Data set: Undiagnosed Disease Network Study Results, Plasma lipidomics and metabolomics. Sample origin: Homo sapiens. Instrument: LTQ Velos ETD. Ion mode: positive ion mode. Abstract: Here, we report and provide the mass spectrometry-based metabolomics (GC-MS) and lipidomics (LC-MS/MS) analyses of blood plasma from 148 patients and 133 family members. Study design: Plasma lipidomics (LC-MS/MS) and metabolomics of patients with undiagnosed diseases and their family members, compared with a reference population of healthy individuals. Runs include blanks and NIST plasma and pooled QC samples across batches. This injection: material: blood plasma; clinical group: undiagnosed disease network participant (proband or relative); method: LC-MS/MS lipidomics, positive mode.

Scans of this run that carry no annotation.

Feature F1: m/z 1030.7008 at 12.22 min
strong (>30%): 1013.5029 883.5416 771.3406 755.4255 541.2888 327.1775
medium (5-30%): 865.4926 643.2952 557.2042 429.1703

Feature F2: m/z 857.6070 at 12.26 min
strong (>30%): 839.9553 800.3505 799.4013 797.4581 775.2447 772.6451 770.5133 741.4033
medium (5-30%): 821.9232 776.4976

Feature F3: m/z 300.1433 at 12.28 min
strong (>30%): 283.1463 282.2143 241.0138
medium (5-30%): 291.0786 263.7419 256.2641 218.9210 205.0867 200.0346 199.0001

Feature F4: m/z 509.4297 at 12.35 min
strong (>30%): 356.1947
medium (5-30%): 478.3872 460.0291 154.0073
weak (<5%): 492.3779 491.3646 449.3417 357.2579 237.1385 123.0421

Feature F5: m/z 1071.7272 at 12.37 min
strong (>30%): 1049.1165 1039.6412 1027.5159 1013.1462 1011.5477 987.2554 986.4559 956.5447 650.3604 541.3417

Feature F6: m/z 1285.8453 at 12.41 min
strong (>30%): 1255.1517 1227.4927 1226.5753 1200.2174 1149.4160 1004.7116 969.5822 755.7255 683.3326 327.2145

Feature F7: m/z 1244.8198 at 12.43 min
strong (>30%): 1097.5428 985.4507 969.5356 771.3610 755.4385 541.3035
medium (5-30%): 1079.5466 883.4762 643.3282 327.2134

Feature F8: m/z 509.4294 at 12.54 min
strong (>30%): 356.3970 154.1323
medium (5-30%): 478.3721 449.1712 357.3378
weak (<5%): 492.3429 491.4080 479.5254 460.1458 123.1390

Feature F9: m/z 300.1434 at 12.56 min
strong (>30%): 283.3063 282.3015
medium (5-30%): 272.1444 269.2512 257.9551 242.0332 241.0164 226.2607 199.0767 97.0403

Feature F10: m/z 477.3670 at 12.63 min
strong (>30%): 477.3638 460.3102 459.3002
medium (5-30%): 445.3732 441.3275 440.2249 421.1006 419.1918 417.1524 376.7776

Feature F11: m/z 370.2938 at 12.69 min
strong (>30%): 370.2903 154.0938 123.0705
medium (5-30%): 339.2610 217.1894 199.0703 149.1489 98.1265 95.1275 81.0460

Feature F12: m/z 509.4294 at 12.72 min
strong (>30%): 356.2298
medium (5-30%): 491.4351 478.3509 357.2126 154.0789
weak (<5%): 492.4105 479.3136 460.1843 449.2779 123.0312

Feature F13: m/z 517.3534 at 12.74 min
strong (>30%): 499.3426
medium (5-30%): 500.3311 489.4892 481.4033 467.4693 457.3335 449.2824 405.2971 391.2404 331.0854

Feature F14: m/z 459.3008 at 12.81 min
strong (>30%): 355.0688 347.1759
medium (5-30%): 403.2369 291.1128 285.0103 281.0512 266.9985 237.0793 163.0600 149.0446

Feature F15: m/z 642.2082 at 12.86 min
strong (>30%): 355.0689 237.0790
medium (5-30%): 498.2309 341.0154 281.0502 266.9970 266.7164 144.0489 138.8588

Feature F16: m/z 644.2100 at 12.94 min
strong (>30%): 608.9112 595.1445 594.5234 447.0550 373.0442 357.0803
medium (5-30%): 627.4415 371.0404 356.2222 223.0245

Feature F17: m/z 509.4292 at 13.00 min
strong (>30%): 356.1933 154.0540
medium (5-30%): 492.3915 478.3269 357.1848
weak (<5%): 491.3223 479.4406 449.1794 155.1330 123.0479

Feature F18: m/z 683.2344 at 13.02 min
strong (>30%): 625.4886
medium (5-30%): 665.5063 638.9952 624.7003 623.4181 622.4527 599.0255 594.9539 579.0271 558.5288

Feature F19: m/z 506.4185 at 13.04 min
strong (>30%): 419.1443
medium (5-30%): 488.3058
weak (<5%): 497.8208 489.3508 470.2969 447.3373 420.8737 418.0230 250.1898 238.1641

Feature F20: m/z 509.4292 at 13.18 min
strong (>30%): 478.4079 356.2546 154.0760
medium (5-30%): 492.4414 491.3120
weak (<5%): 479.4095 460.0435 451.1675 357.2475 123.0541

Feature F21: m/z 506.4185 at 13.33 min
strong (>30%): 488.4820 442.9122 400.1499 266.8319 252.2684 204.7751 171.2149 128.9531 94.0019

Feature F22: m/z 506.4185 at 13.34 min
strong (>30%): 419.2570
medium (5-30%): 506.4167 488.4781
weak (<5%): 497.9193 489.4602 447.2646 420.8994 388.0338 380.3860 358.4154

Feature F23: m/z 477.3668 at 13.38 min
strong (>30%): 468.8615 460.4051 459.0429 445.4689 419.4160 417.2814 392.9694 356.8082 337.2274 265.3277

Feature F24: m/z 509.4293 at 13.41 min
strong (>30%): 356.1741
medium (5-30%): 478.3042 357.2103 154.0623
weak (<5%): 492.4728 490.9271 479.2890 451.3048 449.2879 123.0574

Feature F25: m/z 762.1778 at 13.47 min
strong (>30%): 727.0157 710.9636
medium (5-30%): 726.0443
weak (<5%): 728.3177 623.0083 549.0117 462.1450

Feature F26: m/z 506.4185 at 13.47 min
strong (>30%): 252.2686 243.9645
medium (5-30%): 458.8201 328.1023 326.1591 308.3121 162.9448 159.1338 138.1001 106.0498

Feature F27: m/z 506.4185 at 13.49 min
strong (>30%): 419.3002
medium (5-30%): 488.4224 418.6891 252.2121
weak (<5%): 489.4333 447.7018 420.8978 417.2243 409.2681 365.3837

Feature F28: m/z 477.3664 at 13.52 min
strong (>30%): 460.2751 459.2195 445.2816 419.8895 417.2956 337.1532
medium (5-30%): 458.5048 450.1260 418.8580 208.9635

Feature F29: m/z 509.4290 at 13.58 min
strong (>30%): 356.1862
medium (5-30%): 478.3174 357.1466 154.0784
weak (<5%): 492.3539 491.2737 479.2926 477.2100 451.0074 123.0592

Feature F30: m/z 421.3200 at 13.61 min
strong (>30%): 321.1434 151.0276 150.0266 149.0232
medium (5-30%): 379.3197 378.3210 361.3122 360.3111 203.0431 146.9819

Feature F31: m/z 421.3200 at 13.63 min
strong (>30%): 295.1946 294.2830 277.1926 276.2424 150.0277 148.9469 128.0502 127.0822
medium (5-30%): 293.2248 151.0657

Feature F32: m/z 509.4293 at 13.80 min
strong (>30%): 356.2121 154.1047
medium (5-30%): 478.3182 357.2136
weak (<5%): 492.4709 491.4710 490.6761 479.3358 473.2251 123.0531

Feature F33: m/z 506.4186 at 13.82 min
strong (>30%): 419.2249
medium (5-30%): 488.4903
weak (<5%): 489.4264 474.3779 448.1520 446.3950 421.7198 421.0551 293.3042 268.2000

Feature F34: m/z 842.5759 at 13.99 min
strong (>30%): 805.1025 784.4698 783.5780 757.3564
medium (5-30%): 824.4413 782.4615 741.8188 724.3483 649.1811 337.1562

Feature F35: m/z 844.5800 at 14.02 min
strong (>30%): 827.3564 826.4739 786.5288 784.4217 759.4103 264.2532 183.9851
medium (5-30%): 724.5651 682.3000 502.4668

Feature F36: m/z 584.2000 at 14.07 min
strong (>30%): 535.0693
medium (5-30%): 239.0795 238.1067 237.0895
weak (<5%): 533.2415 373.1043 371.1088 313.1983 312.1832 311.0926

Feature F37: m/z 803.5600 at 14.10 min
strong (>30%): 220.1042 219.1029
medium (5-30%): 786.4962 785.8534 730.4398 729.7250 221.1192 203.1204
weak (<5%): 561.0548 204.1684

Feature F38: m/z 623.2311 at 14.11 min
strong (>30%): 605.3036 563.5273 533.1358 337.2477 313.2269
medium (5-30%): 604.5339 564.2939 534.6112 184.1752 156.9525

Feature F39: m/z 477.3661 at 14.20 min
strong (>30%): 477.3721 460.3113 337.1238
medium (5-30%): 459.4911 445.3809 419.3687 417.2193 371.1456 340.8415 165.0895

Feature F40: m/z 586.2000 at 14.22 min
strong (>30%): 239.0753 238.0795 237.0789
medium (5-30%): 313.0943 241.0715 240.0765
weak (<5%): 312.1011 127.1249 123.0478 106.9043

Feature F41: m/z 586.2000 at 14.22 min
strong (>30%): 537.1089
medium (5-30%): 536.2001 240.1951 239.0919 238.1522 237.1090
weak (<5%): 374.2515 373.2059 313.1747 241.0576

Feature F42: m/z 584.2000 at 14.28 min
strong (>30%): 535.0717
medium (5-30%): 534.1519 373.0318 239.0303 238.0197 237.0068
weak (<5%): 372.0988 371.1652 313.1327 311.0611

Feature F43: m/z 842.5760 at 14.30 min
strong (>30%): 740.0258 663.4569 571.4277 539.4598 236.1851 184.0728
medium (5-30%): 438.1371 307.8569 102.1073 95.9321

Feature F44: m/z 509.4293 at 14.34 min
strong (>30%): 356.2118 154.0988
medium (5-30%): 478.4258 357.2574
weak (<5%): 491.3925 490.4731 479.2822 465.8492 449.2695 123.0942

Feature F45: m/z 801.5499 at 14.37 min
strong (>30%): 184.0729
medium (5-30%): 219.1737 185.0766 146.9816
weak (<5%): 624.4232 618.4553 500.4411 405.1248 283.3338 125.0002

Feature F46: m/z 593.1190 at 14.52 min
strong (>30%): 400.9835
medium (5-30%): 418.9942 416.9786 371.0640 237.0789 221.0839 163.0601 149.0445 147.0653 104.1066

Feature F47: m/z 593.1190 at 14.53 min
strong (>30%): 489.0464 400.9982
medium (5-30%): 505.0389
weak (<5%): 575.5580 419.0349 415.1163 371.1334 237.1887 163.0716

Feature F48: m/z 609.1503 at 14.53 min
strong (>30%): 400.9835 149.0445
medium (5-30%): 418.9941 416.9786 326.9645 281.0505 237.0790 221.0839 163.0601 147.0653

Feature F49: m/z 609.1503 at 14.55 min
strong (>30%): 593.0995 489.0246 400.9760
medium (5-30%): 591.5244 552.3943 519.1808 505.0494 414.9684
weak (<5%): 401.9240 355.0317

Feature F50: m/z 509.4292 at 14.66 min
strong (>30%): 356.1929 154.0326
medium (5-30%): 491.3968 478.3129 357.2785
weak (<5%): 492.3531 490.5008 479.3434 449.2577 123.1420

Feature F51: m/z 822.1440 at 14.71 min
strong (>30%): 604.3315 386.1667 184.0726
medium (5-30%): 682.3721 639.5046 331.9334 219.1761 185.0747 180.1741 105.1280

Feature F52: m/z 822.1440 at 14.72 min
strong (>30%): 805.0825 804.2966 794.5755 766.4111 763.6346 762.5334 757.1394 604.4273 386.2427 184.0641

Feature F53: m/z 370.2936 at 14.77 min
strong (>30%): 154.1337 123.0286
medium (5-30%): 352.3343 339.3117 243.2330 217.1133 199.1227 98.0696 95.1151 81.0933

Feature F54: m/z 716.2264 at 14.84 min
strong (>30%): 355.0688 341.0168 237.0789
medium (5-30%): 429.0880 359.0273 299.0606 285.0090 281.0504 266.9983 223.0633

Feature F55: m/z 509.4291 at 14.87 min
strong (>30%): 509.4218 356.2892
medium (5-30%): 478.3831 154.0610
weak (<5%): 492.4526 491.4430 479.3560 448.8877 357.2319 325.3740

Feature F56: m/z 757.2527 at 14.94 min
strong (>30%): 740.5546 739.7217 720.8871 712.9284 699.2884 698.3730 697.4298 672.9373 668.8998 535.0103

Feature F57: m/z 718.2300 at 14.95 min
strong (>30%): 683.1087 669.1126 447.0477 431.0405 430.0880 429.0408
medium (5-30%): 668.5086 373.0842 357.0346 355.1244

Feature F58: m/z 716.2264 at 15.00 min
strong (>30%): 355.0685 341.0170 281.0504 237.0789 184.0729
medium (5-30%): 429.0887 359.0263 285.0087 266.9981 223.0631

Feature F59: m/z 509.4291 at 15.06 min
strong (>30%): 509.4345 356.2982
medium (5-30%): 478.3868 154.0809
weak (<5%): 492.5587 491.4517 449.3643 423.9111 357.2614 123.0866

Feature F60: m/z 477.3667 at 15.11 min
strong (>30%): 460.2113 459.3717 445.4165 441.3811 416.9886 409.2585
medium (5-30%): 420.4137 418.5048 417.8832 392.8616

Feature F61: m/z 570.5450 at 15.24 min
strong (>30%): 272.2216 225.1185
medium (5-30%): 553.4437 496.5787 328.2557 254.1956 148.9893 137.0520 134.9896 122.9817

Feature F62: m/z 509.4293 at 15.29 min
strong (>30%): 356.2725
medium (5-30%): 478.3617 357.2404 154.0605
weak (<5%): 492.3869 491.4391 490.5166 479.4344 449.2305 426.7546

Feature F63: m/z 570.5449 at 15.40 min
strong (>30%): 272.3176 225.1705
medium (5-30%): 514.3089 496.5441 328.3526 271.3379 254.3008 149.0840 137.0956 135.0219

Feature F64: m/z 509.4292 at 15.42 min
strong (>30%): 478.3008 356.2256 154.0535
medium (5-30%): 357.1710
weak (<5%): 491.5215 479.3012 449.0160 385.2680 155.0259 123.0397

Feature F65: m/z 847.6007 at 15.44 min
strong (>30%): 789.5648 788.4315 787.6304 744.2148 743.0545 610.6469
medium (5-30%): 829.4934 762.1388 696.2914 284.1362

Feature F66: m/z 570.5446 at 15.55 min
strong (>30%): 272.2533 225.1310
medium (5-30%): 496.4776 328.3177 271.3148 254.2571 149.0072 135.0377 120.9813
weak (<5%): 137.0609

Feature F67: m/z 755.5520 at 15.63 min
strong (>30%): 184.0729
medium (5-30%): 638.4500 570.5458 514.4583 185.0764
weak (<5%): 697.5232 146.9814 124.9994

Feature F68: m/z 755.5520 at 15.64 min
strong (>30%): 570.4822
medium (5-30%): 697.4633 183.9968
weak (<5%): 696.5222 185.0988

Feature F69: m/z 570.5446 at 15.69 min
strong (>30%): 570.5454 272.3176 225.1859
medium (5-30%): 496.5350 254.3030 149.1039 137.0649 135.0036 121.0713
weak (<5%): 207.2083

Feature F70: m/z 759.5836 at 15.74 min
strong (>30%): 743.7979 742.5410 741.5034 701.5453 700.5236 699.5650 574.5892 183.9654
medium (5-30%): 750.2017 697.5378

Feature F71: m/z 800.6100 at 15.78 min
strong (>30%): 617.4523 184.0728 146.9813
medium (5-30%): 741.4441 713.4970 712.4830 595.4709 570.5394 185.0768
weak (<5%): 470.2542

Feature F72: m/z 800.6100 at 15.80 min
strong (>30%): 741.4207
medium (5-30%): 740.7133 713.4954 712.5143 617.3909 570.5508 231.0154
weak (<5%): 646.4965 511.1199 184.0549

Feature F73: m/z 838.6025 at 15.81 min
strong (>30%): 802.4190
medium (5-30%): 806.6706 780.4926
weak (<5%): 820.7072 803.3867 747.5780 610.5671 566.9394 549.2203 504.2126

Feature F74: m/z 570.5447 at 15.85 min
strong (>30%): 272.2117 225.1233
medium (5-30%): 496.4147 328.2279 271.2672 254.2124 158.1047 149.0161 137.0137 134.9878

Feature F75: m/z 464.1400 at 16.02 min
strong (>30%): 361.0257 343.0150
medium (5-30%): 431.0855 360.0287 359.0284 342.0183 341.0159 151.0406 149.0444 147.0655

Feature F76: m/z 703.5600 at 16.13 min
strong (>30%): 184.0356
medium (5-30%): 685.5040 186.0133 185.0194
weak (<5%): 684.5709

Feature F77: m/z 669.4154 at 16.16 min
strong (>30%): 669.4207 611.2846
medium (5-30%): 609.5463 579.1503 545.5804 463.4411 338.2776
weak (<5%): 630.6279 564.7633 544.4495

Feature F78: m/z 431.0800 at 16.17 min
strong (>30%): 361.0253 343.0147
medium (5-30%): 431.0851 360.0291 359.0276 342.0175 341.0173 151.0415 149.0445 147.0653

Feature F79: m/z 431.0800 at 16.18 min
strong (>30%): 342.9894
medium (5-30%): 360.8639 341.9845 341.0149
weak (<5%): 412.3919 402.3730 358.8713 343.9706 311.3594 165.0189

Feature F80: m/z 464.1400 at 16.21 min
strong (>30%): 431.0854 361.0266 343.0146
medium (5-30%): 433.7556 342.0131 341.0181 324.9596 207.0312 149.0458 147.0645

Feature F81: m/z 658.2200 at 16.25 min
strong (>30%): 239.0755 237.0790
medium (5-30%): 311.0971 238.0796 163.0603
weak (<5%): 313.0947 312.0981 283.0484 281.0500 165.0567

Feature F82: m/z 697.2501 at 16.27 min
strong (>30%): 638.4359 517.4556 516.4304
medium (5-30%): 679.5326 637.7699 593.1380 535.5548 534.5537 519.6722
weak (<5%): 514.5899

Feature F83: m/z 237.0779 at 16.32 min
strong (>30%): 104.0042
medium (5-30%): 220.1982 219.0586 218.2662 208.9398 194.9253 191.1556 160.1068
weak (<5%): 176.9241 139.9977

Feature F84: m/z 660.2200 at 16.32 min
strong (>30%): 239.0757 238.0797 237.0791
medium (5-30%): 313.0952 241.0718 240.0765 163.0603
weak (<5%): 315.0934 311.0965 165.0572

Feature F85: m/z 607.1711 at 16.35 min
strong (>30%): 385.0726 311.0996 237.0544 163.0106
medium (5-30%): 148.9697 132.9555
weak (<5%): 429.0003 281.0266 207.0967 180.9006

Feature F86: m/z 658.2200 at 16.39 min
strong (>30%): 239.0753 237.0790
medium (5-30%): 311.0971 238.0796 163.0602
weak (<5%): 313.0946 312.0979 283.0464 281.0508 223.0645

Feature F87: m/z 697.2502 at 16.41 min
strong (>30%): 638.4879
medium (5-30%): 685.1510 680.5410 679.4634 678.5954 637.4498 517.5676 516.5150 514.6682 443.3285

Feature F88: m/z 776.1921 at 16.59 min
strong (>30%): 759.0770
medium (5-30%): 758.3359 726.9923 717.3969 716.4224 711.0685 669.0266 653.0089 183.9822
weak (<5%): 741.1797

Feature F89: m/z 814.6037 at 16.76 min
strong (>30%): 631.4691 184.0729
medium (5-30%): 796.5786 755.4513 609.4825 146.9812
weak (<5%): 532.3225 464.9822 315.7416 199.7695

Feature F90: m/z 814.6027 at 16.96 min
strong (>30%): 756.4426 629.4479
medium (5-30%): 755.3710 628.4877 627.4386
weak (<5%): 797.5179 796.4990 754.3541 673.5283 631.4614

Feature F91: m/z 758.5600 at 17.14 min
strong (>30%): 184.0730
medium (5-30%): 186.0772 185.0765
weak (<5%): 124.9996

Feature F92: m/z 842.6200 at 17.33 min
strong (>30%): 804.5197 784.5599
medium (5-30%): 805.5810 783.3901 771.4845
weak (<5%): 825.6973 746.3636 745.5477 502.3495 464.1871

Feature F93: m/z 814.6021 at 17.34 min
strong (>30%): 756.5106 629.4979
medium (5-30%): 673.5753 628.5364 627.4996
weak (<5%): 755.5708 674.5062 544.4192 503.3907 502.2529

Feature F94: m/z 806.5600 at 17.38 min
strong (>30%): 747.3889 746.4460 183.9990
medium (5-30%): 745.6158 623.4374 622.4333
weak (<5%): 621.4583

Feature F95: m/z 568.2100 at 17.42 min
strong (>30%): 239.0755 238.0795 237.0790
weak (<5%): 313.0939 312.0978 311.0977 207.0317

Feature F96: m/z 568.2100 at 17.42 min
strong (>30%): 239.0249 238.0269 237.0132
medium (5-30%): 447.0956 387.0767 373.0354 313.0460 312.0040 311.0543
weak (<5%): 461.1121

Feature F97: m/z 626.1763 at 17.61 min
strong (>30%): 355.0691
medium (5-30%): 415.0359 400.9839 371.0643 299.0611 281.0507 266.9984 237.0790 221.0840 163.0603

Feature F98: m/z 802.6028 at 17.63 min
strong (>30%): 619.5298 619.4638 184.0729 146.9814
medium (5-30%): 743.5316 720.4505 683.4511 502.3259 445.2192 444.2175

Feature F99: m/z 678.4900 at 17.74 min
strong (>30%): 537.4779
medium (5-30%): 536.4747 535.4714 184.0732
weak (<5%): 210.1933 209.1898 121.1012 109.1009 97.1008 95.0851

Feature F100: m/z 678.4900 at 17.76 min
strong (>30%): 537.4828
medium (5-30%): 536.5637 535.5059

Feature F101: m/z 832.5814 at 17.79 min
strong (>30%): 183.9743
medium (5-30%): 773.4623 772.4429 649.5156
weak (<5%): 771.3766 745.4016 648.4702 546.4044

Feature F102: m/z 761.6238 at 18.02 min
strong (>30%): 743.4153 732.8595 703.4919 621.6550 526.4161 183.9881
medium (5-30%): 744.2220 624.4943 592.3891 578.3889

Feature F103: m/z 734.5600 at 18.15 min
strong (>30%): 184.0109
medium (5-30%): 186.0349 185.0380

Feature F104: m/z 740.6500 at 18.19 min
strong (>30%): 184.0208
medium (5-30%): 722.6370 710.7895 186.0687 184.9994
weak (<5%): 721.6857 711.5762 599.5696 555.5294

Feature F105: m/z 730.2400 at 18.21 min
strong (>30%): 681.1116
medium (5-30%): 237.0609 184.0534
weak (<5%): 711.4960 679.6494 385.1386 371.1161 311.1320 207.1156 185.0787

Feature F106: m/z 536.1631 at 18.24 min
strong (>30%): 415.0361 299.0612 281.0508 149.0447
medium (5-30%): 344.9759 341.0175 326.9653 223.0635 221.0841 147.0655

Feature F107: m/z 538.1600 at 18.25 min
strong (>30%): 417.0337 301.0584 299.0606 283.0478 282.0511 281.0506 149.0445 147.0653
medium (5-30%): 328.9627 300.0614

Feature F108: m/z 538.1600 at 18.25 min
strong (>30%): 520.9997 505.0589
medium (5-30%): 283.0503 282.0772 281.0341
weak (<5%): 519.4026 504.0676 301.0535 299.0648

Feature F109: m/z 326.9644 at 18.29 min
strong (>30%): 309.3289 268.1948 215.0175 177.1779 133.1563
medium (5-30%): 283.3365 267.0207 239.2411 187.2227 128.9925

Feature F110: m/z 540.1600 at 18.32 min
strong (>30%): 419.0322 301.0585 285.0451 284.0483 283.0481 149.0446
medium (5-30%): 282.0513 281.0510 151.0413 147.0654

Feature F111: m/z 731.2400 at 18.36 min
strong (>30%): 237.0788 184.0728
medium (5-30%): 238.0794 185.0765
weak (<5%): 400.9781 312.0978 311.0983 186.0767 163.0596 124.9995

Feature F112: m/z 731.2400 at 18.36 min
strong (>30%): 682.1071 184.0203
medium (5-30%): 712.6292 681.0516 237.9999 237.0192 184.9702
weak (<5%): 713.5903 311.1718 185.9789

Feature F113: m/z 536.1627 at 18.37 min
strong (>30%): 415.0359 299.0610 281.0507 149.0446
medium (5-30%): 344.9757 341.0172 326.9651 223.0634 221.0840 147.0654

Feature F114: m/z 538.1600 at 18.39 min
strong (>30%): 417.0336 301.0585 299.0607 283.0478 282.0511 281.0506 149.0445 147.0653
medium (5-30%): 343.0145 328.9626

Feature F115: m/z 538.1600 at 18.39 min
strong (>30%): 521.0397 505.0040
medium (5-30%): 520.0621 283.0162 282.0593 280.9928
weak (<5%): 504.1445 301.0083 299.0543

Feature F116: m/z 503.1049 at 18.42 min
strong (>30%): 415.0356 326.9651 299.0610 281.0507 149.0446 147.0654
medium (5-30%): 359.0277 344.9757 341.0172 221.0840

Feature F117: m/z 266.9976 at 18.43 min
strong (>30%): 248.0734 210.2509 180.9529 162.8727 142.8622 127.0710 113.1185

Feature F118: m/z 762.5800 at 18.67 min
strong (>30%): 186.0772 185.0764 184.0728
medium (5-30%): 187.0807
weak (<5%): 188.0809 127.0038 124.9994
